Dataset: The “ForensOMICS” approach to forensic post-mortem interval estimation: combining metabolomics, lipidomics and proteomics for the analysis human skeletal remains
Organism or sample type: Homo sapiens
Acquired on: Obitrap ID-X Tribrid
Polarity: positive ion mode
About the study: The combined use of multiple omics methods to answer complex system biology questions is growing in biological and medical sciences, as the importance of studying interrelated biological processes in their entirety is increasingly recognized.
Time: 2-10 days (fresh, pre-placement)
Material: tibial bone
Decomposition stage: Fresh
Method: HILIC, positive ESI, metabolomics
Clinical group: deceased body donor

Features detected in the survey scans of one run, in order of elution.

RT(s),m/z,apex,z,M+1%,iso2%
157,436.316,7.9e4,-,-,-
157,271.128,7.6e4,-,-,-
157,369.227,7.4e4,-,-,-
157,409.219,7.1e4,-,-,-
157,386.239,7.0e4,-,-,-
157,211.107,6.7e4,-,-,-
157,443.232,6.6e4,-,-,-
157,317.210,6.6e4,-,-,-
157,359.192,6.4e4,-,-,-
157,123.964,5.4e4,-,-,-
157,173.092,5.1e4,-,-,-
157,211.144,1.4e5,-,-,-
157,278.147,1.3e5,-,-,-
157,256.129,6.1e4,-,-,-
158,308.121,1.6e5,-,-,-
158,525.287,1.5e5,-,-,-
158,453.209,1.1e5,-,-,-
158,358.368,1.1e5,-,-,-
158,266.111,1.1e5,-,-,-
158,497.235,1.0e5,-,-,-
158,402.358,9.5e4,-,-,-
158,562.342,6.5e4,-,-,-
158,254.113,5.6e4,-,-,-
158,124.075,4.8e4,-,-,-
159,481.261,2.8e5,1,35,-
159,530.183,2.4e5,-,-,-
159,317.258,2.4e5,-,-,-
159,532.180,2.0e5,-,-,-
159,201.044,1.9e5,-,-,-
159,594.144,1.7e5,-,-,-
159,233.078,1.6e5,-,-,-
159,328.232,1.5e5,-,-,-
159,409.183,1.5e5,-,-,-
159,177.102,1.5e5,-,-,-
159,252.132,1.5e5,-,-,-
159,199.107,1.4e5,-,-,-
159,157.170,1.4e5,-,-,-
159,949.720,1.3e5,-,-,-
159,330.336,1.3e5,-,-,-
159,111.055,1.2e5,-,-,-
159,773.616,1.1e5,-,-,-
159,408.168,1.0e5,-,-,-
159,459.280,1.0e5,-,-,-
159,365.157,1.0e5,-,-,-
159,213.123,1.0e5,-,-,-
159,241.118,1.0e5,-,-,-
159,771.050,9.0e4,-,-,-
159,346.331,9.0e4,-,-,-
159,651.453,9.0e4,-,-,-
159,309.226,9.0e4,-,-,-
159,430.264,8.8e4,-,-,-
159,318.300,8.3e4,-,-,-
159,468.389,7.8e4,-,-,-
159,107.070,7.8e4,-,-,-
159,569.313,7.7e4,-,-,-
159,606.367,6.9e4,-,-,-
159,125.071,6.8e4,-,-,-
159,137.071,6.4e4,-,-,-
159,536.402,6.4e4,-,-,-
159,228.232,4.7e4,-,-,-
159,173.462,1.8e5,-,-,-
159,129.102,7.6e4,-,-,-
159,174.112,7.1e4,-,-,-
160,370.735,2.7e5,-,-,-
160,308.221,1.9e5,-,-,-
160,166.086,1.2e5,-,-,-
160,492.816,1.1e5,-,-,-
160,152.070,1.1e5,-,-,-
160,115.086,7.1e4,-,-,-
160,204.138,4.1e4,-,-,-
160,392.748,2.5e5,-,-,-
160,290.268,2.3e5,-,-,-
160,414.762,1.4e5,-,-,-
160,146.060,1.2e5,-,-,-
161,828.515,2.7e5,1,44,-
161,274.273,2.0e5,-,-,-
161,872.540,1.9e5,1,43,-
161,132.102,1.0e5,-,-,-
161,143.081,7.8e4,-,-,-
161,316.186,5.6e4,-,-,-
161,514.390,4.5e4,-,-,-
161,694.419,4.2e4,-,-,-
162,245.070,2.4e5,-,-,-
162,916.566,1.2e5,1,54,-
162,436.774,8.6e4,2,37,-
162,604.353,7.1e4,-,-,-
162,560.326,6.7e4,-,-,-
162,516.300,5.8e4,-,-,-
162,301.186,4.4e4,-,-,-
162,265.115,3.5e4,-,-,-
162,471.795,2.3e5,-,-,-
162,648.379,8.8e4,-,-,-
162,960.592,7.6e4,1,49,-
162,495.813,5.4e4,-,-,-
162,410.788,4.3e4,-,-,-
163,264.131,2.1e5,-,-,-
163,225.123,1.2e5,-,-,-
163,453.785,8.3e4,-,-,-
163,242.149,7.1e4,-,-,-
163,189.052,6.3e4,-,-,-
163,115.050,4.2e4,-,-,-
163,736.431,4.0e4,-,-,-
163,219.071,4.0e4,-,-,-
163,124.039,3.8e4,-,-,-
163,133.086,2.0e5,-,-,-
163,138.066,7.1e4,-,-,-
163,521.772,6.2e4,-,-,-
163,110.060,6.2e4,-,-,-
163,458.787,4.8e4,-,-,-
163,144.065,3.7e4,-,-,-
164,692.405,6.1e4,-,-,-
164,472.275,3.3e4,-,-,-
164,278.147,3.1e4,-,-,-
164,182.190,1.3e5,-,-,-
164,369.275,5.9e4,-,-,-
164,665.795,4.8e4,-,-,-
164,612.426,3.8e4,-,-,-
164,848.514,3.7e4,-,-,-
164,483.408,3.1e4,-,-,-
165,173.461,9.5e4,-,-,-
165,198.127,9.0e4,-,-,-
165,155.154,7.6e4,-,-,-
165,255.133,6.6e4,-,-,-
165,257.149,6.4e4,-,-,-
165,270.144,4.7e4,-,-,-
165,239.138,3.5e4,-,-,-
166,123.055,1.4e5,-,-,-
166,330.165,1.2e5,-,-,-
166,170.969,1.1e5,-,-,-
166,212.118,8.8e4,-,-,-
166,930.846,7.8e4,-,-,-
166,597.750,7.5e4,-,-,-
166,352.148,7.4e4,-,-,-
166,906.840,7.3e4,1,40,-
166,879.816,6.3e4,-,-,-
166,349.248,6.2e4,-,-,-
166,318.950,6.2e4,-,-,-
166,568.477,5.9e4,-,-,-
166,556.857,5.9e4,-,-,-
166,932.859,5.9e4,-,-,-
166,907.562,5.8e4,-,-,-
166,246.242,5.4e4,-,-,-
166,850.783,5.4e4,-,-,-
166,866.096,5.1e4,-,-,-
166,612.760,5.1e4,-,-,-
166,965.715,4.7e4,-,-,-
166,848.768,4.7e4,-,-,-
166,342.212,4.5e4,-,-,-
166,880.613,4.1e4,-,-,-
166,666.129,3.8e4,-,-,-
166,583.743,3.7e4,-,-,-
166,314.268,3.4e4,-,-,-
166,917.827,3.3e4,-,-,-
166,388.219,3.3e4,-,-,-
166,646.969,3.2e4,-,-,-
167,539.048,9.1e4,-,-,-
167,355.259,8.7e4,-,-,-
167,167.106,6.3e4,-,-,-
167,924.138,6.3e4,-,-,-
167,108.080,5.9e4,-,-,-
167,713.008,4.4e4,-,-,-
167,664.456,4.0e4,-,-,-
167,572.932,3.3e4,-,-,-
167,149.071,3.2e4,-,-,-
167,279.131,3.1e4,-,-,-
168,185.128,2.0e5,-,-,-
168,166.086,1.5e5,-,-,-
168,303.202,1.2e5,-,-,-
168,227.138,1.2e5,-,-,-
168,290.207,1.0e5,-,-,-
168,843.582,8.4e4,-,-,-
168,120.080,8.3e4,-,-,-
168,298.139,6.4e4,-,-,-
168,449.958,6.1e4,-,-,-
168,209.092,5.9e4,-,-,-
168,534.387,5.4e4,-,-,-
168,554.392,4.5e4,-,-,-
168,667.896,4.3e4,-,-,-
168,444.281,4.1e4,-,-,-
168,680.805,4.1e4,-,-,-
168,690.995,3.7e4,-,-,-
168,125.107,3.5e4,-,-,-
168,227.175,1.8e5,-,-,-
168,238.116,1.3e5,-,-,-
168,377.326,3.5e4,-,-,-
169,822.572,4.3e4,-,-,-
169,123.964,3.7e4,-,-,-
169,427.389,1.4e5,-,-,-
169,458.624,6.4e4,3,119,-
170,267.131,2.2e5,-,-,-
170,197.092,7.7e4,-,-,-
170,173.128,7.6e4,-,-,-
170,209.128,6.7e4,-,-,-
170,636.779,6.6e4,3,73,-
170,279.231,6.4e4,-,-,-
170,930.074,5.8e4,-,-,-
170,357.176,5.8e4,-,-,-
170,379.158,5.5e4,-,-,-
170,331.001,5.3e4,-,-,-
170,733.935,5.2e4,-,-,-
